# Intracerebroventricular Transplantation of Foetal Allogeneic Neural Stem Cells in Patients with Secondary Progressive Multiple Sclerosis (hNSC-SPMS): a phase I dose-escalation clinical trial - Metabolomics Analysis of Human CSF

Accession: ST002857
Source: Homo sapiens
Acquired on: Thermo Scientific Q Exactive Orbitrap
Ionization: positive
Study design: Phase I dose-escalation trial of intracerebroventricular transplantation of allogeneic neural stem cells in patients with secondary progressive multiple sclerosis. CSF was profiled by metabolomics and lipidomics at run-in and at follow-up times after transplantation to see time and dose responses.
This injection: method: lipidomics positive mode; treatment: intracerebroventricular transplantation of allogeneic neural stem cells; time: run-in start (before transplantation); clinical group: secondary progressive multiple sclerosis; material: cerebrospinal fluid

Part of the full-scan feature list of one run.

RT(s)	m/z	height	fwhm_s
195	139.9880	4.9e4	55
195	205.0858	4.3e4	61
195	184.0570	4.0e4	44
195	216.0910	4.0e4	51
195	239.1261	3.8e4	46
195	263.0918	3.4e4	47
195	279.1120	3.2e4	51
195	266.1450	2.7e4	40
195	303.0526	2.6e4	34
195	221.1347	2.4e4	33
195	242.1238	2.3e4	34
195	179.0479	2.2e4	48
195	377.0798	2.1e4	26
197	140.9858	4.0e4	59
197	199.0392	3.6e4	61
197	217.1113	3.1e4	46
197	551.5037	3.0e4	7
197	244.0608	2.8e4	46
197	198.0803	2.3e4	25
197	237.0648	2.2e4	34
198	263.1454	1.0e5	48
198	540.5357	9.7e4	7
198	277.1689	3.1e4	47
198	222.1242	3.1e4	59
198	161.0409	2.4e4	42
198	347.0962	2.0e4	25
198	156.1021	1.7e4	55
198	177.0185	1.7e4	23
199	219.0656	4.7e4	47
199	280.1515	2.2e4	37
199	297.2427	1.7e4	59
199	337.0579	1.7e4	17
200	1170.3439	4.7e4	12
200	265.1435	2.3e4	64
200	175.9854	2.0e4	37
202	579.5352	7.3e4	8
202	614.5724	6.5e4	8
202	475.1645	3.7e4	40
202	160.0456	3.4e4	61
202	221.0988	3.2e4	48
202	436.3424	1.8e4	34
203	218.0702	1.1e5	56
203	568.5667	4.8e4	7
203	1245.3616	4.2e4	12
203	203.0933	3.4e4	21
203	601.4872	3.3e4	33
203	1243.3616	3.1e4	12
203	181.0147	2.3e4	44
203	381.2978	1.8e4	21
204	204.0903	5.9e4	57
204	656.5825	4.4e4	5
204	341.3054	3.8e4	21
204	236.0727	3.5e4	44
204	203.0628	3.3e4	40
204	738.5918	3.2e4	13
206	607.5661	6.7e4	5
206	642.6035	5.5e4	9
206	980.2785	3.5e4	7
206	982.2780	3.3e4	5
206	457.1537	2.0e4	29
206	221.0448	1.9e4	17
207	647.4591	8.5e4	8
207	300.9465	8.3e4	51
207	202.9694	6.6e4	53
207	202.0677	1.8e4	25
208	433.0049	7.0e4	52
208	1054.2978	6.0e4	7
208	363.1567	4.4e4	78
208	597.0110	3.2e4	61
208	424.2175	3.1e4	73
208	136.9403	2.8e4	43
208	382.9496	2.6e4	86
208	694.9877	2.4e4	43
208	279.1232	2.4e4	39
208	351.0016	2.4e4	40
208	266.1199	2.2e4	43
208	259.0968	1.9e4	21
208	260.9281	1.8e4	10
210	1128.3165	6.4e4	8
210	239.1009	3.2e4	43
210	176.0232	2.8e4	48
211	660.6142	1.2e5	16
211	1203.3363	6.8e4	7
211	1202.3353	5.2e4	7
211	255.1032	1.9e4	12
212	1277.3551	5.4e4	8
212	1276.3541	4.1e4	5
212	239.0758	3.6e4	31
212	685.6356	2.8e4	18
212	204.1166	2.8e4	14
214	423.2143	1.0e5	90
214	400.1813	8.0e4	104
214	530.9820	7.9e4	51
214	546.9559	7.2e4	55
214	464.9528	6.2e4	44
214	515.0081	5.5e4	60
214	612.9849	4.1e4	57
214	366.9757	3.7e4	39
214	218.9434	3.6e4	51
214	1351.3744	3.5e4	10
214	740.6762	3.4e4	5
214	628.9588	3.2e4	48
214	316.9205	2.5e4	42
214	699.6498	2.1e4	7
214	457.1366	2.0e4	43
214	792.9645	1.9e4	33
214	394.3462	1.9e4	70
215	727.6818	6.4e4	21
215	764.5739	1.6e4	22
216	768.7073	5.0e4	13
216	674.6298	4.3e4	18
216	522.1372	1.7e4	35
216	157.0973	1.6e4	30
217	782.7231	6.4e4	5
217	964.7390	5.3e4	5
217	471.2145	3.7e4	106
219	441.2250	1.8e5	102
219	769.6739	1.3e5	16
219	796.7387	9.2e4	7
219	483.2721	7.3e4	105
219	804.7109	5.1e4	12
219	225.1962	5.0e4	107
219	822.7539	3.9e4	5
219	480.9267	2.8e4	55
219	156.0422	2.2e4	21
219	556.4422	1.4e4	31
220	284.9725	1.8e5	90
220	381.1674	1.8e5	76
220	448.9787	7.9e4	64
220	810.7545	7.6e4	5
220	559.4939	2.8e4	68
220	531.2724	2.4e4	56
220	144.1020	1.7e4	61
220	776.9907	1.7e4	26
220	579.5347	1.6e4	9
220	551.5032	1.6e4	9
220	501.0864	1.6e4	10
221	489.2251	1.0e5	99
221	824.7702	9.2e4	8
221	876.8007	4.5e4	5
221	902.8163	4.5e4	12
221	173.0962	4.1e4	91
221	850.7854	3.3e4	8
221	424.3635	1.7e4	68
223	251.1279	7.9e4	94
223	838.7859	3.8e4	9
223	852.8006	3.3e4	10
223	261.1485	2.6e4	83
223	154.1227	1.2e4	9
224	968.7710	4.6e4	7
224	453.2250	2.5e4	52
224	457.1992	2.0e4	64
224	340.3578	1.5e4	39
224	372.3192	1.5e4	21
224	408.1176	1.3e4	17
225	382.1708	4.4e4	85
225	156.1578	3.4e4	98
225	562.9297	3.3e4	46
225	432.2374	1.4e4	13
227	937.8612	8.5e4	18
227	341.1749	6.9e4	94
227	574.3166	5.9e4	78
227	972.8990	5.8e4	18
227	413.2324	3.0e4	95
227	1116.9960	2.2e4	14
227	644.9327	1.8e4	38
227	288.2534	1.8e4	72
227	421.2498	1.8e4	33
228	559.1317	1.4e4	5
228	329.1748	1.3e4	10
228	1285.1836	1.2e4	14
229	170.1734	2.8e4	82
229	449.2733	2.6e4	77
229	227.0833	2.5e4	74
229	383.2218	2.4e4	69
229	441.1899	2.1e4	46
229	1081.9562	1.2e4	7
230	198.2047	1.1e5	96
230	316.3212	3.6e4	53
230	710.9620	3.0e4	33
230	312.3261	2.5e4	82
230	415.1523	2.2e4	77
230	794.4468	1.8e4	27
230	142.1228	1.7e4	46
230	174.1490	1.4e4	25
230	540.4474	1.3e4	16
230	509.2912	9.8e3	9
232	461.2899	1.1e5	91
232	660.3531	5.4e4	79
232	161.0961	3.1e4	95
232	401.2323	2.6e4	77
232	413.1920	1.3e4	20
233	378.1996	7.9e4	85
233	286.9704	1.4e4	13
233	136.0839	1.4e4	35
233	1131.0096	1.1e4	7
234	359.1857	1.5e4	23
234	189.0911	1.3e4	29
234	297.2902	1.3e4	29
234	151.0242	1.1e4	5
